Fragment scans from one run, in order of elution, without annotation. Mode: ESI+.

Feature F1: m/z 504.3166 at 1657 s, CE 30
88.1120/999
95.9605/436
237.2609/430
450.4126/504

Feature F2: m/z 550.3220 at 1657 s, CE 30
74.0963/670
81.4767/812
81.4858/745
83.7371/688
96.7751/676
99.0439/999
118.6032/673
188.2615/652
253.0982/755

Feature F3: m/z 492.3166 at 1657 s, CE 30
67.0591/428
88.1120/999
97.0644/462
329.3829/579
437.3648/501

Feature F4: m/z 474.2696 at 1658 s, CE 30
69.7374/903
83.5918/937
88.1120/999
106.2750/768
141.6835/764
254.5313/768
450.1215/706

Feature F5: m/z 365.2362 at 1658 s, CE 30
59.0603/999
123.0795/620
346.8036/497
351.2756/537

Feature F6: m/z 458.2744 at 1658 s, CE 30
88.1123/999
95.1146/462
105.9908/498
130.0238/495

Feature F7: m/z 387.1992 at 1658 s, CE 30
88.1124/999
94.8900/543
119.7048/569
241.7357/617
251.6394/681

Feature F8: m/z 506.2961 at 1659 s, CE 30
88.1120/999
89.9057/302
97.0647/412
101.0594/346
123.0806/541
254.3017/301
304.0722/367

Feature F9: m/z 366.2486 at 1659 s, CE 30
68.6499/892
111.3154/957
151.6274/921
179.9832/999

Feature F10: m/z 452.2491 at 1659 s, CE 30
97.0649/914
150.9084/899
200.1451/880
309.0197/999
334.9530/925
429.1639/964

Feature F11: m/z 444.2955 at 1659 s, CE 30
53.8681/407
58.5914/311
88.1120/999

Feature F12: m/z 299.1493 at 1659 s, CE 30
142.0271/893
233.8977/999
276.9728/981

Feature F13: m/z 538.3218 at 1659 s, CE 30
68.7687/911
79.7883/999
80.3161/812
80.5138/867
111.8935/844
167.7860/899
212.2627/894

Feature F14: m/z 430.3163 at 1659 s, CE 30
88.1121/999
102.1277/325
271.7254/260
307.7638/277
348.2558/272

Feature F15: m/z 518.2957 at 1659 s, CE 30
59.0604/999
88.1120/873
106.8904/749
171.6638/681

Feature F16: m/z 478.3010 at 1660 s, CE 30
59.0604/885
97.0651/939
99.0442/999
119.1352/497
379.4158/547

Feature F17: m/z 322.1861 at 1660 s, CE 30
50.7509/838
53.7624/931
66.9125/855
156.8913/999
243.4826/892
264.4280/841

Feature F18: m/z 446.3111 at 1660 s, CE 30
82.8836/246
88.1121/999
101.0203/254
104.1426/256
123.0810/312
162.8368/277
345.0928/360

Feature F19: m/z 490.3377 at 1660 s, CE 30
59.0603/465
86.9292/264
88.1120/999
97.0646/507
123.0815/336
234.8484/291

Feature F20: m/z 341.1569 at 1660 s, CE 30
96.1000/882
123.0799/899
181.0825/840
341.1518/999

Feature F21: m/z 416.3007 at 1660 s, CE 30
59.0606/595
88.1121/999
102.1272/735

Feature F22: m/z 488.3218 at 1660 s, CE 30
59.0604/963
69.3075/610
88.1123/999
95.3214/679

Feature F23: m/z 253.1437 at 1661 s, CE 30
107.9745/509
115.0756/575
123.0802/540
253.1418/999

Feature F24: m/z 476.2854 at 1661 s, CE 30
59.0604/999
88.1118/921
95.0856/697
123.0798/729
140.0493/670
190.8749/734

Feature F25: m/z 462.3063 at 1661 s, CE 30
59.0602/759
84.0312/460
88.1122/999
170.0983/469
229.7603/493
279.7590/419
458.1507/535

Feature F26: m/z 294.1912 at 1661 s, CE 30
50.3350/922
54.9020/999
79.1337/887
105.9587/860
160.8006/939

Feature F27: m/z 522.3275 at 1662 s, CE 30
66.7241/940
81.4875/916
88.1117/999
99.0435/834

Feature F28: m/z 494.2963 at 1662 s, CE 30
56.1505/850
58.5983/812
97.0652/999
129.3797/833
140.5269/900
290.9061/753

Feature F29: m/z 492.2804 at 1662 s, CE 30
59.0604/942
88.1118/999
123.0798/556
167.1979/517

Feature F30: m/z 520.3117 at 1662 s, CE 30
88.1121/626
99.0440/999
121.1362/560
123.0809/782
161.9310/557

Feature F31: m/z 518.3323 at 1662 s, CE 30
59.0604/539
88.1120/999
88.1209/499
106.0664/428
280.2190/488
343.1326/481
499.0736/512

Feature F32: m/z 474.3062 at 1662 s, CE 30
59.3481/295
88.1121/999
140.9411/300
169.8175/289

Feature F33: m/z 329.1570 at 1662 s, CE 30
76.2970/637
87.7095/874
123.4313/784
138.2445/807
255.1245/900
259.9124/728
329.1575/999

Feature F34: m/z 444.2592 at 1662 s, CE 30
60.9739/477
88.1118/999
102.1277/949
107.8590/623
358.9356/462

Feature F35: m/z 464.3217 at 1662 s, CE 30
59.0606/586
88.1126/744
99.0442/999
101.0593/739
102.0757/586
113.0593/828
336.7088/742

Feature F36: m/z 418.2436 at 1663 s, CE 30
74.0964/659
88.1120/999
97.0646/520
99.0434/470
107.9287/348
111.0804/468
123.0806/581

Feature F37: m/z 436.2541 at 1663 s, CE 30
92.0883/759
99.0440/999
401.7458/929

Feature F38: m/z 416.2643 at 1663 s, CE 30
64.0035/341
88.1119/999
123.0809/339
229.1412/317
255.9904/339
371.7844/308

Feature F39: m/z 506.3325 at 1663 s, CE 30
59.0604/430
88.1121/999
97.0650/661
99.0357/361
99.0440/736
137.0791/389
169.1510/342
207.8714/417
443.0462/414

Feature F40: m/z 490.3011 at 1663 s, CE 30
59.0605/588
88.1118/999
99.0435/412
108.1390/308
349.1658/365

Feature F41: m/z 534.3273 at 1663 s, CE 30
59.0605/846
69.0244/780
88.1122/971
356.9763/767
414.0199/685
516.1356/999

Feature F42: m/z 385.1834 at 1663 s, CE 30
60.9495/469
88.1124/837
97.0646/999
99.0437/557
109.0654/617
123.0419/650
156.1230/457
190.1200/452
260.8318/436
311.1284/460

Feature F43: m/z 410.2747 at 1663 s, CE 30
57.3919/806
80.5799/927
88.1118/986
146.8123/764
161.7458/968
298.9637/999

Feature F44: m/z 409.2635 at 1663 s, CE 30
53.5916/898
82.8445/959
142.7413/879
147.3116/878
191.5470/999
338.7077/913

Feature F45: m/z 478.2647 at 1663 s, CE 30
70.0684/945
88.1119/999
113.0594/945
123.0817/974

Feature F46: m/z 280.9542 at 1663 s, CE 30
104.9922/999
123.0806/235
222.0293/182

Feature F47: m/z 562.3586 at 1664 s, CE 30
88.1117/932
111.0802/900
420.8673/999
432.9002/922

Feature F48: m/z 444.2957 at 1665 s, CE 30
88.1121/999
91.9672/614
102.1275/699
125.9166/669
422.8644/586

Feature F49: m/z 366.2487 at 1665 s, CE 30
118.1362/894
136.9946/933
137.1318/868
202.8866/999

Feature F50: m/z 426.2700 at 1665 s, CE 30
72.6708/790
73.3329/850
74.3101/774
79.4652/812
87.9964/732
88.1121/999
103.1717/964
190.1806/772
357.5919/802

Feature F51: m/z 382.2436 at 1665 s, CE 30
73.4592/956
90.2187/999
97.1676/944
100.8469/897
103.7854/848
140.7442/903
164.1295/900
168.1831/945
170.7231/931
176.3810/846
184.9475/888

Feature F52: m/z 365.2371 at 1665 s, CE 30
59.0604/772
77.0396/679
104.9929/999
214.8673/681
301.1015/609

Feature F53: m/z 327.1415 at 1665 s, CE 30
59.8862/978
115.0753/999
124.1135/940

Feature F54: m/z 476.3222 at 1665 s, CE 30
59.0606/882
74.0964/999
88.1119/713
113.0599/683
169.0860/792
282.3460/659

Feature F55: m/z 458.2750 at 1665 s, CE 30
53.8391/635
60.2253/660
87.7552/539
88.1121/999
102.6554/547
162.7655/576
169.3032/638
178.3799/515
188.9734/537
244.4213/467
345.6288/530

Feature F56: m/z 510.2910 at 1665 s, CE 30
66.3581/807
66.8293/856
69.8705/943
83.5386/769
92.2265/858
113.0596/861
122.0716/787
151.9251/999

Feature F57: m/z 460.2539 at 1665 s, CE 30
59.0603/592
88.1119/999
102.1280/745
102.9929/545
104.9646/443
119.0851/843

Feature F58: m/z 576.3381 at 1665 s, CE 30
79.0348/712
88.1117/786
192.2329/938
350.7914/999

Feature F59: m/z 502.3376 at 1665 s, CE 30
59.0606/436
88.1121/999
101.0055/397
102.8697/362
195.0998/324
199.1937/319

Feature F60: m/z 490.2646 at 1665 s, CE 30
59.0606/245
88.1122/999
99.0437/170
101.5832/162
108.6440/177
109.7026/170
335.5251/204

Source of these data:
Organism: Caenorhabditis elegans
MS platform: Thermo Orbitrap ID-X Tribrid
Study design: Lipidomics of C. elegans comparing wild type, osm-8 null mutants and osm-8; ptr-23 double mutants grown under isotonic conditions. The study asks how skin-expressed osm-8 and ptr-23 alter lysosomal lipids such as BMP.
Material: whole worms (day 1 adults)
Medium: NGM plates with OP50, 51 mM NaCl
Method: positive mode lipidomics, C18
Genotype: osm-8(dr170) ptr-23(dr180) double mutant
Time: day 1 adult
Title: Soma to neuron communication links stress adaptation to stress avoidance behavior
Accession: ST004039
